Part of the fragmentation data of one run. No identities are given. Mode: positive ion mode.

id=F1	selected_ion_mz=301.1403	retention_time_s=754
113.027 : 1
173.083 : 2
186.091 : 1
235.065 : 1
261.044 : 1
279.053 : 1
301.140 : 100

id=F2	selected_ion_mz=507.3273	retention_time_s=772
136.052 : 9
155.010 : 5
353.302 : 10
507.329 : 100

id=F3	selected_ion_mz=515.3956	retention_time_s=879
85.101 : 5
95.085 : 5
112.028 : 27
131.001 : 12
223.048 : 20
231.142 : 41
295.194 : 16
313.205 : 13
331.216 : 5
350.257 : 100
350.759 : 40
351.260 : 9
387.241 : 20
515.395 : 37

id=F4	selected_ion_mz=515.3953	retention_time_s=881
85.101 : 5
95.085 : 5
112.028 : 24
131.001 : 10
223.048 : 22
231.143 : 37
295.194 : 18
313.205 : 11
331.216 : 4
350.257 : 100
350.759 : 39
351.260 : 10
387.241 : 17
515.395 : 32

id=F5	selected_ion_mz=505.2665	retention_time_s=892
81.070 : 3
123.116 : 5
124.112 : 23
125.116 : 2
136.052 : 100
137.055 : 5
138.049 : 14
162.067 : 4
218.130 : 3
505.267 : 39

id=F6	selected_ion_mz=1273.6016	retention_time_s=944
581.242 : 14
582.246 : 3
637.305 : 100
638.309 : 34
639.312 : 7
1273.604 : 37

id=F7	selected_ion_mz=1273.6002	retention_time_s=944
581.243 : 14
582.246 : 4
637.306 : 100
638.309 : 33
639.312 : 6
1273.604 : 37

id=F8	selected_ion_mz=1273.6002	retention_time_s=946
581.243 : 16
582.247 : 4
637.306 : 100
638.309 : 35
639.312 : 6
1273.604 : 36

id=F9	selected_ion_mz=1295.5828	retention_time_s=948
637.305 : 5
638.304 : 4
659.286 : 100
660.289 : 35
661.290 : 6
977.434 : 19
977.936 : 23
978.441 : 13
1295.583 : 56

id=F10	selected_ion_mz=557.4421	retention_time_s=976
85.101 : 7
112.028 : 25
131.001 : 8
223.048 : 20
245.158 : 69
254.164 : 7
323.225 : 23
341.236 : 11
341.304 : 6
378.289 : 100
378.790 : 45
379.292 : 11
415.273 : 18
557.443 : 71

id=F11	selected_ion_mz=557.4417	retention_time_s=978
95.085 : 6
112.028 : 23
131.000 : 12
223.048 : 19
245.158 : 67
254.163 : 9
323.227 : 24
341.235 : 14
359.246 : 7
378.289 : 100
378.790 : 45
379.291 : 15
415.273 : 15
557.441 : 77

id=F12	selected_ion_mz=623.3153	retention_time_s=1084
215.143 : 15
223.051 : 100
224.054 : 13
241.062 : 15
271.204 : 16
279.114 : 48
280.117 : 14
297.125 : 13
335.176 : 16
453.123 : 11
509.184 : 18
565.246 : 20
566.248 : 11
621.310 : 62

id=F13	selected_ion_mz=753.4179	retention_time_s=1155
119.086 : 4
753.418 : 100

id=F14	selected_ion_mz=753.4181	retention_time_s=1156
119.085 : 4
753.417 : 100

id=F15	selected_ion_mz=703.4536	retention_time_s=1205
119.086 : 3
703.453 : 100

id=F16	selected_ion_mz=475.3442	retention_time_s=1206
136.954 : 16
150.969 : 26
152.949 : 12
193.017 : 94
194.017 : 18
209.012 : 16
211.028 : 11
249.080 : 36
250.081 : 11
265.075 : 11
267.091 : 14
283.085 : 9
305.142 : 12
475.345 : 100

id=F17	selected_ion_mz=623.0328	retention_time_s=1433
125.990 : 15
331.955 : 27
393.972 : 35
413.976 : 21
415.974 : 19
455.987 : 24
475.996 : 35
477.989 : 35
540.008 : 90
558.016 : 26
623.033 : 100

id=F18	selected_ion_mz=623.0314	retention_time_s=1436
289.942 : 18
393.971 : 35
413.976 : 25
415.970 : 21
455.991 : 22
475.993 : 28
477.989 : 50
540.007 : 76
558.017 : 29
623.034 : 100

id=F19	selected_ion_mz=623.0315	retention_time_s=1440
269.937 : 19
331.955 : 19
351.961 : 21
393.972 : 40
413.978 : 31
455.989 : 24
475.992 : 29
477.990 : 55
540.008 : 100
558.019 : 34
623.033 : 100

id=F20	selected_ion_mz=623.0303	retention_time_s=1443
331.954 : 28
393.971 : 40
475.996 : 36
477.989 : 42
540.007 : 80
623.032 : 100

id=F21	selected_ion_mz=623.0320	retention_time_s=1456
475.992 : 26
477.992 : 30
540.007 : 67
623.032 : 100

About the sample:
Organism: Burkholderia
MS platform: impact
Medium: LB
Extract: ethyl acetate
Time: 24 h
Title: Burkholderia trimethoprim LB
Repository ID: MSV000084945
